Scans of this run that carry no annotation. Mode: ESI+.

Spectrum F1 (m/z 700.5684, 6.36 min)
Ion m/z | Height
171.0976 | 6
227.1261 | 20
336.2624 | 7
337.2702 | 39
364.2622 | 22
427.3017 | 25
455.3366 | 19
469.3484 | 9
483.3662 | 21
483.3880 | 7
495.4417 | 29
509.4591 | 6
511.4045 | 8
559.5059 | 32
616.1776 | 7
640.1703 | 5
665.5438 | 50
700.5687 | 100

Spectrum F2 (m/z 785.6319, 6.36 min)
Ion m/z | Height
86.0982 | 3
125.0004 | 8
184.0733 | 100
185.0758 | 42
523.3566 | 2
783.1012 | 17

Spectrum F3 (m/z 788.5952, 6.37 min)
Ion m/z | Height
146.9822 | 3
184.0736 | 24
185.0763 | 9
186.0781 | 6
583.5075 | 3
603.5362 | 100
605.4916 | 15
647.5012 | 8
729.4853 | 71
745.4794 | 5
785.5898 | 6
786.0479 | 2

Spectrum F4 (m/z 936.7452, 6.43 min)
Ion m/z | Height
184.0734 | 13
742.5755 | 100
883.6978 | 3
936.7433 | 8

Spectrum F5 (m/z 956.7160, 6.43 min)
Ion m/z | Height
184.0725 | 2
293.2114 | 6
589.4816 | 1
615.5032 | 2
629.4777 | 20
631.4885 | 3
639.4235 | 2
641.4450 | 2
645.4763 | 1
659.4479 | 12
674.4327 | 1
742.5687 | 4
773.6029 | 1
903.6679 | 2
921.6820 | 16
938.7041 | 3
939.7007 | 6
956.7123 | 100

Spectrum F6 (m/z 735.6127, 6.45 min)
Ion m/z | Height
86.0987 | 3
125.0007 | 6
184.0739 | 100
185.0766 | 38
497.3434 | 3
733.2433 | 10

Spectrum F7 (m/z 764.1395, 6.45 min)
Ion m/z | Height
146.9820 | 6
184.0730 | 2
279.2687 | 3
559.5104 | 6
579.5355 | 100
581.4915 | 9
623.5024 | 3
705.4841 | 86
747.5825 | 2
762.1251 | 3

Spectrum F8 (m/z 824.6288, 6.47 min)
Ion m/z | Height
184.0737 | 17
525.3784 | 9
551.3954 | 9
577.5193 | 9
625.5190 | 4
766.5754 | 100
789.6179 | 2
807.6312 | 3

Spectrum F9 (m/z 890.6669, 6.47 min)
Ion m/z | Height
236.2368 | 3
264.2682 | 3
277.2174 | 1
530.5278 | 4
548.5386 | 23
561.4545 | 3
563.4246 | 1
566.5496 | 4
573.4800 | 2
577.5249 | 2
591.3911 | 2
603.5317 | 3
830.5103 | 2
831.4774 | 2
837.6397 | 3
855.6602 | 8
872.6458 | 26
890.6604 | 100

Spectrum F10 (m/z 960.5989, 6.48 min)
Ion m/z | Height
184.0736 | 10
277.2162 | 2
293.2134 | 3
615.4990 | 6
625.5195 | 5
631.4944 | 10
643.4553 | 9
766.5742 | 100
801.5935 | 6
907.7009 | 13
925.7110 | 18
942.7247 | 2
960.6067 | 28

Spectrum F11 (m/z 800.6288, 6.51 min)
Ion m/z | Height
184.0735 | 20
742.5744 | 100

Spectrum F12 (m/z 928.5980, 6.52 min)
Ion m/z | Height
184.0739 | 16
734.5692 | 100
810.5937 | 4
910.7111 | 5
911.6657 | 2
928.5984 | 35

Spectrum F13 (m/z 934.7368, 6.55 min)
Ion m/z | Height
275.2001 | 2
277.2162 | 3
293.2116 | 9
491.4092 | 2
519.3331 | 3
545.3821 | 4
589.4825 | 16
605.4767 | 24
607.4888 | 2
643.4564 | 27
661.4578 | 1
757.5580 | 2
775.5695 | 17
783.6116 | 3
881.6843 | 22
899.6934 | 33
917.6957 | 2
934.7319 | 100

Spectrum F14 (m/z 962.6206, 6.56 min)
Ion m/z | Height
184.0736 | 10
615.4996 | 5
627.4648 | 2
633.4960 | 2
645.4695 | 3
768.5905 | 100
785.6010 | 2
803.5918 | 2
827.6319 | 3
909.7134 | 10
927.7205 | 7
962.6226 | 25

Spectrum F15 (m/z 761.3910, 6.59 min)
Ion m/z | Height
86.0992 | 4
125.0007 | 10
184.0735 | 100
184.8560 | 8
184.9679 | 3
185.0755 | 42
496.3398 | 3
497.3425 | 4
505.3498 | 3
578.5207 | 3
759.1761 | 20
761.3810 | 2

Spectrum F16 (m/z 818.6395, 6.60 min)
Ion m/z | Height
184.0739 | 20
760.5859 | 100

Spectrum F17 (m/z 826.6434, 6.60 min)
Ion m/z | Height
184.0736 | 17
760.5848 | 4
768.5910 | 100
826.6368 | 42

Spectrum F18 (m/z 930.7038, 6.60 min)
Ion m/z | Height
275.2015 | 2
293.2122 | 5
367.2468 | 2
585.4534 | 2
589.4793 | 2
603.4619 | 17
605.4764 | 4
631.4221 | 2
639.4298 | 2
641.4373 | 4
657.4370 | 4
659.4525 | 6
799.5699 | 2
877.6576 | 6
895.6661 | 19
912.6974 | 2
913.6713 | 10
930.7025 | 100

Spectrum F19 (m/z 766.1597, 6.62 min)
Ion m/z | Height
184.0735 | 97
339.2901 | 4
341.3057 | 3
493.3482 | 5
526.3307 | 3
577.5177 | 4
579.5380 | 4
580.5385 | 5
581.5409 | 16
583.5229 | 3
591.4914 | 4
625.5178 | 100
707.4963 | 19
749.6003 | 4
764.1259 | 3

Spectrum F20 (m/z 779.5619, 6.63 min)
Ion m/z | Height
184.0761 | 7
277.2153 | 15
278.2175 | 10
467.3737 | 10
468.3765 | 11
478.3304 | 7
479.3309 | 5
504.3416 | 12
505.3535 | 13
506.3519 | 32
590.4870 | 25
596.5344 | 36
618.5284 | 5
720.5239 | 56
744.6176 | 9
761.5916 | 6
762.5967 | 100
770.5932 | 5

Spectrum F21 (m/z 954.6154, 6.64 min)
Ion m/z | Height
184.0736 | 11
760.5853 | 100
954.6165 | 39

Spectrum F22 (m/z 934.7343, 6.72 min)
Ion m/z | Height
293.2131 | 8
467.3748 | 2
507.4056 | 2
521.3516 | 4
561.3783 | 5
589.4825 | 12
605.4796 | 20
606.4816 | 6
607.4849 | 6
643.4586 | 17
660.4551 | 5
661.4604 | 6
775.5751 | 4
799.6102 | 4
881.6910 | 11
899.6957 | 26
917.7078 | 3
934.7341 | 100

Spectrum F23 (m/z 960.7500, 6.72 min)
Ion m/z | Height
277.2172 | 2
293.2119 | 8
491.3744 | 3
545.3832 | 3
561.3799 | 2
615.4974 | 16
631.4951 | 22
632.5015 | 2
633.5048 | 3
643.4568 | 21
661.4597 | 3
783.5841 | 2
801.5871 | 14
825.6273 | 3
907.7033 | 19
925.7127 | 32
943.7184 | 2
960.7515 | 100

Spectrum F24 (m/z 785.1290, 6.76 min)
Ion m/z | Height
125.0005 | 3
184.0734 | 100
185.0766 | 13
186.0777 | 2
387.2897 | 5
502.3276 | 3
603.5383 | 2
724.4819 | 2
727.5392 | 3
767.5827 | 4
782.5754 | 6

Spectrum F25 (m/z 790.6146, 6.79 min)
Ion m/z | Height
184.0729 | 11
185.0759 | 6
186.0773 | 6
187.0797 | 1
605.5505 | 23
731.4943 | 1
773.5964 | 1
788.1075 | 1
790.6122 | 100

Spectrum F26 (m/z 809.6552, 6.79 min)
Ion m/z | Height
125.0003 | 2
146.9814 | 5
184.0734 | 100
604.5375 | 9
616.1764 | 30
625.5154 | 6
626.5197 | 39
749.5103 | 6
750.5118 | 56
791.6420 | 4
807.0449 | 6

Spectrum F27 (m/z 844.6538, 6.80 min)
Ion m/z | Height
184.0733 | 13
786.6008 | 100
844.6523 | 18

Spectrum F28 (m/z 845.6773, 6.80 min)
Ion m/z | Height
184.0732 | 12
786.5999 | 8
787.6049 | 100

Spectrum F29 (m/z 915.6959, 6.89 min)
Ion m/z | Height
293.2116 | 12
587.4664 | 2
588.4705 | 2
605.4785 | 29
641.4432 | 2
644.4594 | 2
659.4507 | 26
721.5926 | 4
879.6773 | 2
880.6769 | 8
897.6813 | 76
898.6866 | 6
915.6927 | 100

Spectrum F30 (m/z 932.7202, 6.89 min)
Ion m/z | Height
275.2012 | 3
293.2117 | 27
367.2467 | 2
587.4678 | 3
605.4782 | 74
641.4410 | 5
659.4524 | 60
879.6689 | 6
897.6823 | 51
915.6920 | 13
932.7193 | 100

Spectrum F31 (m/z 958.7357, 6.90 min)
Ion m/z | Height
275.2004 | 2
293.2116 | 26
367.2477 | 2
613.4823 | 3
629.4777 | 2
631.4929 | 76
641.4403 | 3
659.4517 | 58
801.5850 | 3
905.6879 | 4
923.6977 | 57
941.7095 | 16
958.7350 | 100

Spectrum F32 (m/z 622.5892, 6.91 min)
Ion m/z | Height
59.0638 | 27
262.2564 | 2
264.2681 | 2
275.2003 | 5
310.0603 | 2
321.2274 | 2
349.2399 | 1
523.5272 | 2
527.2044 | 2
530.5019 | 2
546.5214 | 4
564.5469 | 2
603.5420 | 9
604.4601 | 2
604.5989 | 4
605.4828 | 9
605.5219 | 2
622.5873 | 100

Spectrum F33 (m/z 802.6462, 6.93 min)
Ion m/z | Height
184.0738 | 28
185.0763 | 2
603.5356 | 19
744.5914 | 100
784.6133 | 9

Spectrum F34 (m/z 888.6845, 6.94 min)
Ion m/z | Height
277.2176 | 3
293.2112 | 3
547.4722 | 3
561.4526 | 11
577.4453 | 10
589.4095 | 2
601.5153 | 3
603.4680 | 2
617.4409 | 3
625.4465 | 2
643.4583 | 16
645.4726 | 2
852.6611 | 2
853.6551 | 33
870.6439 | 3
870.7065 | 2
871.6672 | 25
888.6846 | 100

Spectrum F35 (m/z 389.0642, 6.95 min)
Ion m/z | Height
116.9684 | 33
134.9790 | 5
152.9893 | 2
195.0363 | 100
371.0544 | 17
389.0649 | 5

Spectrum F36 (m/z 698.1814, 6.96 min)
Ion m/z | Height
521.1390 | 11
523.4705 | 6
579.1465 | 2
594.1694 | 21
638.1581 | 100
656.1729 | 11
698.1801 | 42

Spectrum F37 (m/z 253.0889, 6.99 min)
Ion m/z | Height
59.0645 | 44
88.9376 | 3
114.9535 | 3
116.9689 | 85
134.9795 | 8
152.9901 | 3
195.0362 | 100
253.0890 | 8

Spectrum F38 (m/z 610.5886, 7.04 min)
Ion m/z | Height
59.0642 | 49
264.2676 | 4
311.2583 | 7
312.2606 | 10
313.2641 | 7
337.2727 | 6
338.2770 | 9
339.2793 | 8
534.5226 | 7
552.5336 | 2
573.4836 | 1
574.4937 | 1
575.4929 | 32
593.5028 | 7
610.5859 | 100

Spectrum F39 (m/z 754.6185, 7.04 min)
Ion m/z | Height
227.1276 | 4
362.2751 | 2
363.2845 | 2
364.2625 | 5
365.2655 | 7
365.2935 | 2
366.2650 | 3
389.3037 | 10
390.3091 | 18
391.3114 | 14
455.3346 | 5
463.3407 | 3
481.3507 | 11
483.3659 | 5
509.3829 | 4
549.4871 | 9
613.5544 | 100
719.5799 | 14

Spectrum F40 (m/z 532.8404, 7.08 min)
Ion m/z | Height
195.0367 | 7
264.2682 | 100
282.2866 | 4
390.9770 | 25
472.9502 | 17
472.9747 | 17

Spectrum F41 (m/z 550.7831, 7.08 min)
Ion m/z | Height
57.0776 | 28
264.2667 | 15
266.2856 | 30
267.2816 | 30
268.2881 | 15
298.3574 | 47
532.5389 | 42
534.5267 | 100

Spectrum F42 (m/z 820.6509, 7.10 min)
Ion m/z | Height
184.0729 | 26
762.5997 | 100

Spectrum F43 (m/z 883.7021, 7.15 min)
Ion m/z | Height
277.2167 | 6
293.2103 | 1
351.2528 | 1
467.3726 | 1
529.3907 | 1
573.4897 | 2
589.4813 | 19
601.4443 | 1
605.4785 | 1
609.4520 | 1
627.4611 | 19
629.4793 | 1
759.5770 | 2
769.5993 | 1
785.6269 | 1
830.6550 | 1
865.6921 | 13
883.7009 | 100

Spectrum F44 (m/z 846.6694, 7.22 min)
Ion m/z | Height
184.0730 | 16
575.5032 | 3
601.5202 | 2
788.6152 | 100
811.6396 | 3
828.6523 | 3
829.6507 | 3
846.6577 | 63

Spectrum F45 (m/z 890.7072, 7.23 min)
Ion m/z | Height
293.2108 | 3
547.4721 | 6
549.4879 | 1
561.4539 | 2
563.4662 | 9
577.4442 | 4
601.4476 | 2
601.5182 | 2
605.4788 | 5
617.4399 | 9
627.4609 | 3
645.4712 | 7
717.5638 | 2
837.6608 | 5
855.6676 | 26
872.6805 | 4
873.6809 | 12
890.7006 | 100

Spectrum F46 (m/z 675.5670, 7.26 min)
Ion m/z | Height
59.0635 | 12
557.1624 | 8
573.4709 | 2
614.1836 | 3
615.1829 | 23
616.1766 | 100
617.1809 | 33
675.5649 | 68

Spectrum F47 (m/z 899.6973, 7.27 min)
Ion m/z | Height
277.2156 | 4
293.2114 | 7
589.4829 | 20
605.4776 | 18
625.4462 | 2
643.4567 | 30
645.4722 | 2
783.6138 | 3
881.6873 | 79
899.6950 | 100

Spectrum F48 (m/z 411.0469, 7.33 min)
Ion m/z | Height
217.0182 | 100
411.0445 | 19

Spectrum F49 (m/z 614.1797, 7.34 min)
Ion m/z | Height
195.0346 | 1
265.2842 | 1
266.9970 | 1
281.0151 | 2
307.2969 | 1
308.3021 | 1
496.1488 | 1
555.1685 | 15
563.3475 | 2
578.5258 | 1
579.3771 | 3
579.5385 | 1
596.5506 | 2
597.3831 | 2
597.4122 | 1
612.2346 | 2
612.2869 | 1
614.1807 | 100

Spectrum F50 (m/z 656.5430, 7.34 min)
Ion m/z | Height
239.2404 | 2
309.0449 | 12
337.0780 | 3
341.3002 | 2
355.2568 | 2
383.2789 | 35
397.2910 | 2
411.3109 | 28
439.3432 | 6
523.4726 | 83
537.4938 | 4
549.2894 | 3
590.4826 | 2
591.3764 | 13
616.1782 | 6
618.5204 | 3
621.4246 | 6
656.5437 | 100

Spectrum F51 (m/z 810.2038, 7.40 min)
Ion m/z | Height
184.0734 | 3
557.1619 | 3
575.5002 | 2
616.1773 | 100
751.5235 | 2
810.2070 | 85

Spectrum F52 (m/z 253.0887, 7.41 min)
Ion m/z | Height
59.0643 | 51
88.9388 | 3
114.9526 | 4
116.9690 | 92
134.9788 | 7
152.9891 | 3
195.0368 | 100
253.0896 | 11

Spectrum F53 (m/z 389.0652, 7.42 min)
Ion m/z | Height
116.9691 | 33
134.9790 | 5
152.9893 | 2
195.0367 | 100
371.0557 | 18
389.0650 | 7

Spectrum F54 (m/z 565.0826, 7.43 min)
Ion m/z | Height
116.9688 | 3
195.0357 | 25
268.9489 | 3
310.9980 | 6
329.0067 | 14
353.0449 | 3
371.0547 | 100
565.0853 | 8

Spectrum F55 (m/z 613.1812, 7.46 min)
Ion m/z | Height
312.2635 | 9
313.2682 | 18
314.2755 | 16
315.2814 | 13
316.2823 | 6
338.2776 | 12
339.2825 | 20
340.2902 | 18
341.2958 | 12
342.2986 | 7
355.0703 | 8
356.0694 | 12
357.0673 | 16
358.0676 | 16
577.5091 | 9
578.5128 | 75
596.5267 | 9
613.1829 | 100

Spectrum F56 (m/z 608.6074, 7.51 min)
Ion m/z | Height
327.0782 | 6
328.0844 | 5
383.1425 | 10
384.1448 | 11
439.2038 | 16
440.2076 | 32
495.2669 | 29
496.2707 | 100
551.3299 | 11
552.3323 | 86
608.6089 | 2

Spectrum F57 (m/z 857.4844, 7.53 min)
Ion m/z | Height
116.9689 | 8
195.0369 | 100
560.4044 | 3
839.6708 | 2
857.4831 | 87

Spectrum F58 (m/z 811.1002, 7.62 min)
Ion m/z | Height
184.0735 | 3
558.1655 | 2
616.1761 | 17
617.1794 | 100
626.5829 | 4
627.5872 | 8
628.5912 | 7
750.5755 | 4
751.5803 | 12
752.5829 | 18

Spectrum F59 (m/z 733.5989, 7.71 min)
Ion m/z | Height
179.1429 | 3
184.0712 | 2
277.2160 | 7
340.2954 | 2
411.3112 | 2
435.3110 | 3
439.3768 | 13
477.3574 | 6
495.4387 | 2
505.3884 | 7
523.4733 | 2
533.4216 | 19
561.4492 | 3
575.5079 | 12
589.4854 | 2
592.5732 | 13
616.1713 | 4
733.5894 | 100

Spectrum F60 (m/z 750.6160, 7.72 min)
Ion m/z | Height
451.3062 | 2
451.3433 | 9
453.3243 | 10
453.3575 | 8
465.3595 | 2
477.3214 | 20
477.3579 | 8
479.3411 | 2
479.3723 | 8
491.3753 | 4
505.3874 | 3
533.4229 | 3
561.4917 | 3
575.5048 | 34
609.5737 | 3
715.5854 | 2
733.5963 | 7
750.6078 | 100

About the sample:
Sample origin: Homo sapiens
Sample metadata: method: QTOF positive mode; material: white subcutaneous adipose tissue
Data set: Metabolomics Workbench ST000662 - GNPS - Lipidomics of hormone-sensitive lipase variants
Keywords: Metabolomics Workbench, ST000662, MS analysis
